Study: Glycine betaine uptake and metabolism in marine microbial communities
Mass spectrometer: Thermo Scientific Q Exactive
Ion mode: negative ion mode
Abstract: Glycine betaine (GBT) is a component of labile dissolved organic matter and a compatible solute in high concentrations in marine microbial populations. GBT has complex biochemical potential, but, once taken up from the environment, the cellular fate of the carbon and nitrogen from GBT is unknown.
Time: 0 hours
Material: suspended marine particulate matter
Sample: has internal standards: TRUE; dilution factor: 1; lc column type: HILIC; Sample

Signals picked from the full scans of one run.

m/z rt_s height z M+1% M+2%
60.9830 670 1.6e6 - - -
61.0011 670 8.4e5 - - -
165.0186 674 5.7e6 1 8 -
121.0285 674 2.0e6 1 9 -
60.9829 675 1.0e6 - - -
60.9879 678 7.0e6 - - -
61.0005 679 1.6e6 - - -
60.0079 679 1.5e6 1 11 -
106.0399 685 6.8e6 1 5 -
107.0352 685 2.4e6 - - -
132.0557 685 1.6e6 - - -
131.0353 685 9.1e5 - - -
145.0510 685 8.4e5 - - -
118.0400 685 7.8e5 - - -
130.0401 685 7.2e5 - - -
120.0556 685 6.8e5 - - -
60.9957 688 6.7e6 - - -
90.9702 689 1.8e6 - - -
106.0399 691 3.5e6 - - -
60.8696 692 7.9e5 - - -
60.9995 692 7.8e5 - - -
60.9878 694 6.9e6 - - -
90.9702 698 1.7e6 - - -
60.8696 699 7.1e5 - - -
145.0509 706 8.6e5 - - -
131.0353 706 6.9e5 - - -
60.9829 709 1.3e6 - - -
109.0396 709 1.3e6 - - -
91.0290 709 7.3e5 - - -
60.9824 710 8.1e5 - - -
106.0399 716 5.7e6 - - -
353.1496 716 3.5e6 - - -
107.0352 716 2.1e6 - - -
132.0557 716 1.2e6 - - -
351.0413 724 1.4e6 1 10 -
60.8696 725 6.9e5 - - -
61.0011 726 1.2e6 - - -
60.9831 727 1.4e6 - - -
61.0003 731 1.5e6 - - -
145.0510 732 6.9e5 - - -
